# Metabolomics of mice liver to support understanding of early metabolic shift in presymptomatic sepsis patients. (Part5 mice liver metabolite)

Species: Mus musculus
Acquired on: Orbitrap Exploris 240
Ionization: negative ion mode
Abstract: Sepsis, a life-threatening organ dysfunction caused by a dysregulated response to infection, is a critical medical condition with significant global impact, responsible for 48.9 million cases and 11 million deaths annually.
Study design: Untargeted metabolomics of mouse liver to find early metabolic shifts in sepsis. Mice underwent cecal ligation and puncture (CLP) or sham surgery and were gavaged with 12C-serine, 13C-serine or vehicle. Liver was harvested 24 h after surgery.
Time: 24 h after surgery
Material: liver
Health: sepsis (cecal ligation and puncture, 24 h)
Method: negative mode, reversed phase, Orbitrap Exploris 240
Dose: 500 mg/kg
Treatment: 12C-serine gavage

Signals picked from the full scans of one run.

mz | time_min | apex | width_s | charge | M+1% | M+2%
115.921 | 12.94 | 3.8e5 | 3 | - | - | -
98.939 | 12.94 | 3.3e5 | 3 | - | - | -
99.926 | 12.94 | 3.0e5 | 3 | - | - | -
112.986 | 13.00 | 2.7e6 | 91 | - | - | -
454.135 | 13.02 | 4.3e5 | 5 | 1 | 22 | 59
464.164 | 13.02 | 3.3e5 | 7 | 1 | 24 | 36
135.902 | 13.19 | 2.8e6 | 26 | - | - | -
112.986 | 13.27 | 2.6e6 | 20 | - | - | -
132.868 | 13.28 | 3.1e5 | 116 | - | - | -
132.868 | 13.47 | 2.6e5 | 18 | - | - | -
125.873 | 13.52 | 1.5e6 | 33 | - | - | -
200.859 | 13.52 | 5.0e5 | 3 | - | - | -
99.926 | 13.52 | 2.4e5 | 4 | - | - | -
112.986 | 13.54 | 2.6e6 | 5 | - | - | -
135.902 | 13.63 | 2.9e6 | 66 | - | - | -
100.934 | 14.14 | 1.6e7 | 3 | - | - | -
144.923 | 14.14 | 3.4e6 | 3 | - | - | -
129.936 | 14.14 | 2.3e6 | 3 | - | - | -
101.934 | 14.14 | 1.8e6 | 3 | - | - | -
115.921 | 14.14 | 1.3e6 | 3 | - | - | -
200.859 | 14.14 | 1.0e6 | 3 | - | - | -
352.854 | 14.14 | 9.7e5 | 3 | - | - | -
132.923 | 14.14 | 7.5e5 | 3 | - | - | -
85.947 | 14.14 | 7.3e5 | 3 | - | - | -
116.929 | 14.14 | 5.9e5 | 3 | - | - | -
529.803 | 14.14 | 4.5e5 | 3 | - | - | -
102.932 | 14.14 | 4.3e5 | 3 | - | - | -
145.924 | 14.14 | 3.8e5 | 3 | - | - | -
99.926 | 14.14 | 3.2e5 | 3 | - | - | -
338.874 | 14.14 | 2.6e5 | 3 | - | - | -
158.939 | 14.14 | 2.5e5 | 4 | - | - | -
125.873 | 14.19 | 1.6e6 | 40 | - | - | -
529.803 | 14.26 | 4.8e5 | 3 | - | - | -
200.859 | 14.26 | 3.0e5 | 3 | - | - | -
200.859 | 14.35 | 2.6e5 | 3 | - | - | -
112.986 | 14.41 | 3.0e6 | 64 | - | - | -
474.193 | 14.42 | 3.4e5 | 13 | 1 | 25 | -
412.192 | 14.43 | 9.4e5 | 12 | 1 | 28 | 5
425.170 | 14.43 | 2.7e5 | 11 | - | - | -
200.859 | 14.87 | 1.7e6 | 3 | - | - | -
529.803 | 14.87 | 6.6e5 | 3 | - | - | -
212.911 | 14.87 | 4.0e5 | 3 | - | - | -
183.856 | 14.87 | 3.6e5 | 3 | - | - | -
201.867 | 14.87 | 2.4e5 | 3 | - | - | -
515.823 | 14.87 | 2.4e5 | 3 | - | - | -
145.924 | 14.87 | 2.3e5 | 3 | - | - | -
100.934 | 14.93 | 7.1e6 | 3 | - | - | -
144.923 | 14.93 | 2.0e6 | 3 | - | - | -
101.934 | 14.93 | 6.8e5 | 3 | - | - | -
200.859 | 14.93 | 6.2e5 | 3 | - | - | -
115.921 | 14.93 | 5.2e5 | 3 | - | - | -
99.926 | 14.93 | 3.9e5 | 3 | - | - | -
98.939 | 14.93 | 3.5e5 | 3 | - | - | -
212.911 | 14.93 | 3.0e5 | 3 | - | - | -
134.895 | 14.93 | 2.8e5 | 3 | - | - | -
145.924 | 14.93 | 2.5e5 | 3 | - | - | -
